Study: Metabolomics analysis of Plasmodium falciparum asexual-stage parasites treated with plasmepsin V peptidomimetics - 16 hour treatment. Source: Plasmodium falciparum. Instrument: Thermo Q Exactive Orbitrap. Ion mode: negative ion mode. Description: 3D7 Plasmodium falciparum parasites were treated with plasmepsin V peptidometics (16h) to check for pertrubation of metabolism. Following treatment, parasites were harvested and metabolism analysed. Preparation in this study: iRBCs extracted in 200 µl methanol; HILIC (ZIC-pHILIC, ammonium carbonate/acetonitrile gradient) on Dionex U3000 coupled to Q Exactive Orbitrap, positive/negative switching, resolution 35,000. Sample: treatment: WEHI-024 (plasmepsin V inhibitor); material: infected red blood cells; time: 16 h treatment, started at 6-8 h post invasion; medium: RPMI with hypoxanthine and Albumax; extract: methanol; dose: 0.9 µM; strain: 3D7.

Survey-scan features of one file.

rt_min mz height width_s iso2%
7.63 783.464 1.5e6 5 -
7.63 352.066 1.2e6 3 -
7.63 452.279 1.1e6 5 -
7.63 238.072 1.1e6 4 -
7.63 157.051 9.7e5 4 -
7.63 845.466 9.1e5 5 -
7.63 176.021 8.2e5 4 -
7.63 654.415 8.1e5 3 -
7.63 579.276 7.7e5 6 -
7.63 316.131 7.0e5 3 -
7.63 666.415 6.5e5 4 -
7.63 317.114 5.9e5 4 -
7.63 641.276 5.6e5 5 -
7.63 721.462 5.5e5 5 -
7.63 823.480 5.5e5 4 -
7.63 240.088 5.4e5 5 -
7.63 261.137 5.0e5 4 -
7.63 805.447 5.0e5 5 -
7.63 159.103 4.6e5 4 -
7.63 159.066 4.6e5 4 -
7.63 255.114 4.4e5 5 -
7.63 189.113 4.3e5 6 -
7.63 612.369 3.9e5 4 -
7.63 199.098 3.8e5 3 -
7.63 187.098 3.8e5 6 -
7.63 327.117 3.7e5 4 -
7.63 112.833 3.6e5 4 -
7.63 185.082 3.5e5 6 -
7.64 121.030 1.4e7 4 4
7.64 172.134 1.2e7 4 -
7.64 152.072 3.0e6 4 -
7.64 233.103 3.0e6 4 -
7.64 210.077 1.7e6 4 -
7.64 208.062 1.6e6 4 -
7.64 375.031 1.3e6 5 -
7.64 528.268 1.2e6 3 -
7.64 224.166 1.0e6 4 -
7.64 129.056 9.2e5 4 -
7.64 242.067 8.9e5 4 -
7.64 137.048 8.9e5 4 -
7.64 180.067 7.5e5 4 -
7.64 298.190 5.8e5 3 -
7.64 143.071 5.4e5 4 -
7.64 136.041 5.3e5 5 -
7.64 411.274 5.1e5 4 -
7.64 170.082 5.0e5 4 -
7.64 143.035 4.9e5 6 -
7.64 474.235 4.8e5 4 -
7.64 415.024 3.9e5 4 -
7.64 198.077 3.9e5 4 -
7.64 653.909 3.9e5 3 -
7.64 812.971 3.6e5 5 -
7.64 226.108 3.4e5 3 -
7.64 145.087 3.3e5 6 -
7.64 524.299 3.0e5 6 -
7.66 138.056 2.5e7 5 -
7.66 306.077 3.1e5 4 -
7.67 145.984 5.7e5 103 -
7.67 482.254 4.1e5 5 -
7.80 400.868 6.6e6 124 -
7.81 188.939 1.8e7 128 -
7.81 294.904 7.8e6 120 -
7.81 334.896 6.3e6 120 -
7.86 168.067 8.7e5 10 -
7.88 367.882 1.9e6 124 -
7.91 194.049 3.3e5 13 -
7.92 122.968 1.1e7 133 -
7.92 140.978 4.2e6 145 -
7.92 312.914 2.9e6 121 -
7.94 206.950 7.4e6 131 -
7.94 665.779 5.1e5 120 -
7.96 401.871 4.0e5 105 -
8.00 295.907 3.5e5 109 -
8.02 440.861 1.9e6 124 -
8.02 612.798 1.7e6 127 -
8.05 347.886 2.4e6 125 -
8.05 268.924 1.1e6 120 -
8.05 718.762 8.2e5 123 -
8.07 738.760 4.5e5 117 -
8.16 272.922 1.4e6 123 -
8.19 228.932 1.5e7 125 -
8.19 184.968 5.9e6 148 -
8.19 378.886 8.0e5 112 -
8.19 356.904 5.4e5 109 -
8.19 335.900 2.9e5 104 -
8.21 100.986 8.9e6 39 -
8.24 142.066 4.5e5 13 -
8.24 632.795 3.8e5 116 -
8.26 186.056 1.2e6 13 -
8.29 96.988 3.6e5 126 -
8.30 228.956 3.3e5 125 -
8.38 166.958 4.2e6 141 -
8.38 162.960 4.2e6 120 -
8.40 506.832 1.5e6 127 -
8.48 100.986 8.7e6 24 -
8.49 844.728 3.0e5 118 -
8.53 218.103 6.1e5 17 -
8.59 1036.656 3.5e5 119 -
8.64 1014.674 3.7e5 128 -
8.72 824.727 1.4e6 128 -
